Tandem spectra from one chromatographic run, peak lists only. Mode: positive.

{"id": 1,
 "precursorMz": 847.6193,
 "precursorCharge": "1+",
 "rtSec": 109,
 "msms": {"603.5358": 100.0, "102.0551": 23.9, "265.2518": 11.4, "212.0590": 9.4, "212.0345": 4.5, "95.0857": 3.8, "603.4240": 2.7, "304.3564": 2.6, "339.2892": 2.4, "135.1167": 2.4, "67.0571": 2.2, "603.6503": 2.2}}

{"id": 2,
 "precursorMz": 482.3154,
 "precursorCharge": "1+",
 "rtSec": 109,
 "msms": {"283.2631": 100.0, "210.9548": 33.6, "357.2395": 10.7, "304.3441": 7.7, "133.0858": 6.1, "89.0595": 5.8, "402.3573": 3.5, "482.3097": 3.4, "69.0616": 2.7, "224.7406": 2.4}}

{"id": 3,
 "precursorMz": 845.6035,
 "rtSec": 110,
 "msms": {"601.5197": 100.0, "102.0552": 25.4, "265.2526": 7.7, "304.3551": 6.2, "601.4098": 3.5, "603.5286": 3.3, "95.0855": 3.0, "263.2372": 3.0, "81.0699": 2.9, "123.1166": 2.6, "629.5411": 2.5, "121.1009": 2.3, "135.1173": 2.1}}

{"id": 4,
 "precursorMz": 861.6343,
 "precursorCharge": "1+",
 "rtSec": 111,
 "msms": {"116.0707": 100.0, "603.5336": 81.7, "304.3506": 22.7, "265.2531": 6.2, "749.9562": 4.1, "214.1658": 3.5}}

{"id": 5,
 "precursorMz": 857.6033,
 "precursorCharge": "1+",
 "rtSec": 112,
 "msms": {"116.0708": 100.0, "599.5047": 61.5, "304.3437": 12.9, "263.2357": 3.3, "95.0854": 2.7, "83.9447": 2.2, "220.8548": 2.2, "220.8807": 2.1, "67.9769": 2.1}}

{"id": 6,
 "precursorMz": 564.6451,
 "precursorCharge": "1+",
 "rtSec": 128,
 "msms": {"564.6451": 100.0, "212.1857": 12.4, "212.1600": 12.2, "304.3355": 4.5, "272.8594": 3.0, "539.2809": 2.6, "194.2506": 2.5, "316.2425": 2.5}}

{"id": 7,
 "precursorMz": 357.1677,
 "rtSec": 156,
 "msms": {"357.1680": 100.0, "87.0440": 10.6, "73.0284": 9.5, "295.1257": 7.4, "89.0602": 7.1, "133.0866": 7.0, "59.0492": 6.3, "225.0520": 5.9, "241.2685": 5.8}}

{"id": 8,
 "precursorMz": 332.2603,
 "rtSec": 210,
 "msms": {"114.0723": 100.0, "150.0933": 53.3, "314.2485": 23.4, "132.0828": 22.2, "215.2760": 10.4, "227.2016": 8.8, "88.0756": 3.6, "332.2616": 3.1, "270.2417": 3.0, "84.9004": 2.0}}

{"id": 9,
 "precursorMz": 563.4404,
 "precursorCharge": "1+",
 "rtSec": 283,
 "msms": {"563.4398": 100.0, "215.2741": 13.8, "424.3033": 13.5, "433.3979": 3.1, "304.3464": 3.0, "177.9596": 2.9, "295.8907": 2.8, "203.7625": 2.6, "191.8974": 2.6}}

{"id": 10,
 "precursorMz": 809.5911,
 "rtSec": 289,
 "msms": {"184.0735": 100.0, "185.0772": 13.0, "211.2116": 11.0, "304.3584": 2.1}}

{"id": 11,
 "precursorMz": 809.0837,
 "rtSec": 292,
 "msms": {"184.0735": 100.0, "146.9819": 87.5, "625.5171": 77.2, "603.5356": 29.1, "86.0965": 25.9, "749.5115": 19.0, "467.2546": 4.7, "265.2527": 2.9, "626.5204": 2.6}}

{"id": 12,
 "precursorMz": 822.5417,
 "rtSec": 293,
 "msms": {"162.9558": 100.0, "86.0965": 34.3, "763.4723": 25.4, "184.0733": 18.9, "601.5158": 8.6, "822.5378": 2.2, "146.9818": 2.1}}

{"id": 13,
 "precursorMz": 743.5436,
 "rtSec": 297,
 "msms": {"184.0735": 100.0, "602.5231": 33.7, "185.0770": 14.6, "95.0856": 2.1, "601.5211": 2.1}}

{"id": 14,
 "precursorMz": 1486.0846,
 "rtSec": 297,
 "msms": {"184.0735": 100.0, "601.5195": 16.7, "603.5345": 14.7, "602.5241": 4.1, "730.5405": 3.4, "756.5547": 2.9, "185.0770": 2.1}}

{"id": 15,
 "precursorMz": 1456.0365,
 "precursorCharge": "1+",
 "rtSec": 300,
 "msms": {"599.5042": 100.0, "575.5043": 80.2, "597.4885": 21.0, "577.5183": 9.9, "598.4917": 8.9, "211.1100": 7.4, "573.4905": 6.6, "576.5081": 5.7, "600.5090": 5.5, "601.5207": 4.8, "574.4941": 4.6, "263.2373": 4.4, "306.2791": 2.8, "164.0083": 2.4}}

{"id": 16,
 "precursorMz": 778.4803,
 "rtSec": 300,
 "msms": {"184.0735": 100.0, "179.9825": 28.8, "595.4711": 27.4, "146.9821": 24.8, "86.0967": 11.3, "573.4861": 10.8, "778.4724": 6.7, "304.3292": 6.3, "719.4607": 3.3, "735.4280": 3.2, "136.9402": 3.0, "473.2013": 2.4, "310.0780": 2.1}}

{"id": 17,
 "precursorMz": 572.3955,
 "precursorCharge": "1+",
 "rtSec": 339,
 "msms": {"88.1121": 100.0, "304.3578": 6.1, "275.9341": 5.1, "488.0516": 4.2}}

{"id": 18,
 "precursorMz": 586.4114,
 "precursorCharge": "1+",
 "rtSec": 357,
 "msms": {"102.1278": 100.0, "304.3409": 10.0, "133.1014": 3.8, "107.9669": 2.6, "335.3262": 2.5, "85.1015": 2.3, "65.0272": 2.3}}

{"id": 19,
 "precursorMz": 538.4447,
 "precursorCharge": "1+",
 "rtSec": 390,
 "msms": {"538.4445": 100.0, "210.9007": 31.6, "426.3173": 11.6, "304.3568": 10.4, "210.8749": 9.4, "491.4457": 4.1, "168.2089": 3.4, "514.0419": 3.3}}

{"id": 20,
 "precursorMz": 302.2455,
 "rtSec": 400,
 "msms": {"210.7836": 100.0, "302.2457": 77.6, "210.8098": 72.0, "112.8960": 44.6, "246.2531": 10.9}}

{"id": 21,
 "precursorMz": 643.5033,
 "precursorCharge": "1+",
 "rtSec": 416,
 "msms": {"643.5032": 100.0, "531.3762": 78.1, "445.3169": 67.7, "557.4387": 15.7, "489.3763": 6.6, "475.3114": 5.1, "501.3839": 4.9, "377.2562": 4.4, "124.0036": 3.7, "94.0951": 3.5, "161.8843": 3.1}}

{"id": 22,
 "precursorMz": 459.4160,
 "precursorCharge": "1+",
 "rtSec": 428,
 "msms": {"74.0965": 100.0, "403.2033": 50.8, "347.1409": 15.3, "304.3450": 3.2}}

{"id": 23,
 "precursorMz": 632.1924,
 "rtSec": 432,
 "msms": {"133.1013": 100.0, "519.4133": 36.2, "134.1048": 26.9, "520.4167": 23.1, "357.0694": 20.0, "476.4085": 18.4, "147.0803": 16.3, "359.0692": 10.6, "361.0276": 6.2, "112.8961": 5.1, "106.8726": 5.0, "587.0821": 4.8, "375.9342": 4.3, "312.0298": 4.3}}

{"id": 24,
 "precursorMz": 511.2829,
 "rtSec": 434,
 "msms": {"210.8658": 100.0, "304.3405": 30.8, "210.8916": 18.3, "112.8951": 9.8, "183.2303": 9.8, "358.6732": 9.1, "493.2223": 8.5, "148.8985": 8.1, "93.0604": 7.8, "114.9955": 7.7, "138.8746": 7.3}}

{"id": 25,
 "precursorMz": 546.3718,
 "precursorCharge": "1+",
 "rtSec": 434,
 "msms": {"74.0965": 100.0, "211.0275": 44.3, "304.3539": 14.2, "112.8957": 3.2}}

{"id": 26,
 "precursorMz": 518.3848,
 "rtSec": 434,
 "msms": {"417.2191": 100.0, "473.2823": 43.7, "361.1559": 15.3, "417.1544": 2.9, "304.3341": 2.6, "417.2681": 2.2}}

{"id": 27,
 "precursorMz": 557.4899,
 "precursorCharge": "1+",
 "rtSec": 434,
 "msms": {"270.2423": 100.0, "211.1529": 74.9, "304.3650": 12.5, "304.3306": 11.1, "277.1051": 6.8, "154.8144": 5.7, "149.8395": 5.3, "119.8491": 5.2}}

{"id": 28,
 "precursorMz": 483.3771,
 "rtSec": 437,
 "msms": {"427.2457": 100.0, "89.0598": 18.6, "133.0858": 12.5, "177.1126": 5.2, "427.3120": 2.6, "71.0859": 2.2, "304.3441": 2.1}}

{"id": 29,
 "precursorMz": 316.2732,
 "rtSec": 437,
 "msms": {"74.0601": 100.0, "112.8957": 18.4, "316.2720": 13.8, "304.3414": 12.2, "271.7298": 7.1, "140.1075": 4.8, "251.7154": 4.1, "114.8930": 3.3, "54.0110": 2.8}}

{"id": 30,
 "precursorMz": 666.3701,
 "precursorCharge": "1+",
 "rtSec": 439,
 "msms": {"621.3115": 100.0, "210.8128": 50.2, "509.1854": 42.3, "304.3373": 16.6, "279.1135": 8.9, "565.2440": 7.5, "271.2056": 6.7, "335.1751": 5.5, "195.8952": 4.6, "215.1414": 4.5, "138.9748": 4.0}}

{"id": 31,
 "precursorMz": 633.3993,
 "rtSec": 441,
 "msms": {"133.1014": 100.0, "134.1047": 32.5, "147.0805": 20.8, "304.3544": 6.8, "148.0839": 6.7, "153.0912": 5.6, "149.0962": 2.8, "319.1908": 2.2, "91.0543": 2.1, "155.1059": 2.1, "85.0649": 2.0}}

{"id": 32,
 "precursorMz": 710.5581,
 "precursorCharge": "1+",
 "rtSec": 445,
 "msms": {"629.5232": 100.0, "517.3984": 18.9, "431.3350": 6.2, "304.3341": 4.7}}

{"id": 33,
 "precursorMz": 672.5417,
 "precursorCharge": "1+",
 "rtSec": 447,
 "msms": {"672.5412": 100.0, "560.4161": 39.8, "138.1281": 25.7, "475.3976": 14.3, "518.4196": 4.6, "116.0697": 2.9, "304.3348": 2.8, "501.4125": 2.5, "430.4928": 2.4, "150.8310": 2.2}}

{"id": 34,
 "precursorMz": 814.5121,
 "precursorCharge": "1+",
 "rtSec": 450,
 "msms": {"133.1014": 100.0, "153.0911": 37.3, "295.1727": 31.1, "303.1819": 21.8, "437.2539": 11.9, "135.0800": 11.4, "127.0752": 11.0, "263.1123": 7.9, "171.1017": 7.2, "147.0803": 3.7, "237.0975": 3.6, "251.1138": 2.8, "137.0962": 2.7, "185.0992": 2.7}}

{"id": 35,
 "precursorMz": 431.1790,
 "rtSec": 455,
 "msms": {"431.1792": 100.0, "158.9643": 15.7, "226.9514": 12.2, "90.9767": 9.8, "304.3410": 1.5}}

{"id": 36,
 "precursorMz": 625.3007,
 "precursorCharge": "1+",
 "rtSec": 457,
 "msms": {"226.9514": 100.0, "216.9230": 71.2, "304.3456": 24.3, "352.8956": 10.7, "158.9648": 9.6, "90.9769": 6.1}}

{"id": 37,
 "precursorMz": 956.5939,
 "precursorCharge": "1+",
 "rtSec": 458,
 "msms": {"427.2519": 100.0, "133.1015": 50.8, "153.0914": 8.9, "171.1016": 8.0, "304.3565": 6.1, "189.1129": 3.7, "149.0963": 3.6, "295.1729": 3.2, "91.0548": 2.8, "127.0753": 2.5, "295.0844": 2.1, "358.7675": 2.1, "279.0868": 2.1}}

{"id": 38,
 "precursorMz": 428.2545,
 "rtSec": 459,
 "msms": {"428.2539": 100.0, "229.0015": 15.8, "230.0013": 14.0, "282.0695": 11.7, "304.3546": 10.3, "266.0752": 9.6, "298.0649": 8.4, "281.0706": 8.3, "265.0736": 8.3, "213.0062": 7.7, "280.0901": 7.7, "247.0122": 6.7, "348.1531": 6.5, "297.0633": 6.1}}

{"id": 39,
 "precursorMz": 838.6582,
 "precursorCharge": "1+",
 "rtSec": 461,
 "msms": {"88.1122": 100.0, "226.9517": 55.4, "362.9266": 27.6, "430.9127": 11.1, "294.9393": 7.9, "304.3577": 6.2, "348.3552": 2.3, "252.7341": 2.1, "304.3237": 2.1}}

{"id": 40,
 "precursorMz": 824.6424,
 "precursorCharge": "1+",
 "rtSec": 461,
 "msms": {"74.0965": 100.0, "210.9270": 53.2, "304.3590": 10.2, "581.0432": 4.4, "781.6235": 4.4, "478.5270": 4.1}}

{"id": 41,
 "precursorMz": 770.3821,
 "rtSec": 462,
 "msms": {"226.9518": 100.0, "304.3384": 51.2, "362.9272": 29.0, "133.1011": 27.1, "753.0905": 9.9, "134.1045": 8.9, "138.1310": 5.9, "77.0862": 5.8}}

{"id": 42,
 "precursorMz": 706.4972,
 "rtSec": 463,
 "msms": {"551.3292": 100.0, "495.2663": 62.4, "607.3917": 61.5, "663.4536": 13.4, "439.2037": 3.8, "211.1792": 2.3}}

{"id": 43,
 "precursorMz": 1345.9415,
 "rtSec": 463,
 "msms": {"608.3954": 100.0, "609.3987": 80.0, "552.3328": 76.5, "664.4586": 57.3, "665.4615": 51.7, "607.3923": 48.4, "553.3358": 46.0, "551.3294": 44.9, "496.2697": 23.4, "663.4547": 23.1, "610.4016": 21.1, "495.2668": 19.6, "666.4643": 16.5, "497.2725": 12.1}}

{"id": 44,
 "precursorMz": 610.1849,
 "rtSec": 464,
 "msms": {"355.0702": 100.0, "239.0950": 31.8, "299.0619": 27.2, "339.2898": 23.6, "285.0098": 22.7, "311.2583": 21.9, "575.5038": 20.9, "313.2740": 17.8, "337.2742": 16.3, "91.0574": 14.7, "167.0555": 11.7, "498.2760": 11.6, "418.9955": 9.4, "497.2732": 8.7}}

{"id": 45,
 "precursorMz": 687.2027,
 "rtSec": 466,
 "msms": {"361.0273": 100.0, "360.0293": 97.6, "362.0265": 83.5, "359.0287": 72.9, "91.0574": 67.4, "239.0953": 42.4, "357.0687": 41.8, "356.0709": 40.6, "432.0876": 38.4, "431.0875": 35.6, "358.0680": 33.2, "167.0558": 30.3, "240.0962": 28.4, "225.0428": 27.0}}

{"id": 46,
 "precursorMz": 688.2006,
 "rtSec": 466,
 "msms": {"361.0272": 100.0, "363.0240": 56.0, "362.0276": 47.1, "91.0574": 40.1, "357.0690": 38.7, "360.0291": 33.9, "359.0242": 32.6, "239.0959": 25.9, "241.0927": 25.5, "431.0862": 25.4, "167.0557": 24.2, "73.0468": 22.8, "433.0863": 20.7, "358.0691": 20.6}}

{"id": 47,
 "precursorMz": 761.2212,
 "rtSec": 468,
 "msms": {"299.0614": 100.0, "300.0620": 82.6, "301.0588": 70.4, "167.0555": 59.4, "226.9515": 50.1, "360.0288": 50.0, "361.0273": 45.4, "359.0290": 44.5, "91.0575": 40.1, "239.0948": 37.4, "302.0595": 35.2, "362.0271": 32.3, "225.0432": 25.3, "240.0961": 22.9}}

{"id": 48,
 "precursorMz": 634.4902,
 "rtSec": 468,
 "msms": {"226.9516": 100.0, "158.9641": 18.0, "212.0664": 10.0, "90.9769": 7.2, "362.9272": 2.2, "304.3641": 2.0}}

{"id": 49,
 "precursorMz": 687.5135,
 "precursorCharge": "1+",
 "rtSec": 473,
 "msms": {"619.5282": 100.0, "90.9769": 12.1, "211.1841": 10.3, "211.1592": 6.1, "304.3554": 5.2}}

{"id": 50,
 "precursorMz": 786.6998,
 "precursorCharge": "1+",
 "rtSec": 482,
 "msms": {"88.1122": 100.0, "304.3336": 23.1, "756.1850": 10.4, "638.8989": 3.0, "165.9488": 2.4}}

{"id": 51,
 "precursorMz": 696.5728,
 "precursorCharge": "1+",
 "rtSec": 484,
 "msms": {"166.0865": 100.0, "206.1179": 42.1, "696.5733": 25.0, "81.0699": 16.1, "289.2056": 4.2, "274.0998": 4.1}}

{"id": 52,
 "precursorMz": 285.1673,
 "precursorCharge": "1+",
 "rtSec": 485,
 "msms": {"285.1673": 100.0, "173.0423": 55.3, "229.1047": 32.7, "247.1155": 21.6, "155.0315": 11.7, "191.0527": 6.1, "96.9220": 3.1, "133.1536": 1.6, "87.0727": 1.4}}

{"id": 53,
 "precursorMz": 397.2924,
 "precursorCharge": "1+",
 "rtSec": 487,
 "msms": {"173.0421": 100.0, "285.1674": 61.4, "303.1780": 37.9, "191.0527": 32.3, "397.2940": 29.2, "155.1617": 3.4, "155.0323": 3.0, "345.8421": 2.3}}

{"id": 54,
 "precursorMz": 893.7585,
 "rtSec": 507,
 "msms": {"893.7602": 100.0, "611.5029": 14.9, "304.3438": 13.3, "589.5201": 9.7, "625.5192": 7.6, "603.5399": 4.1, "272.1877": 2.4, "613.5186": 2.3, "220.1341": 2.3, "279.0796": 1.8}}

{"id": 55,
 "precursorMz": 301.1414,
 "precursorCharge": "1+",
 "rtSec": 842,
 "msms": {"301.1412": 100.0, "151.0177": 4.6, "143.1635": 4.3}}

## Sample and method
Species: Komagataella phaffii
MS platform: Q Exactive HF
Material: yeast cells lipid extract
Method: 2D HILIC-RP LC-MS/MS, positive mode, Q Exactive HF, data-dependent
Data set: Komagataella phaffii lipids 2D RP HILIC
Keywords: yeast, RP, HILIC, lipids
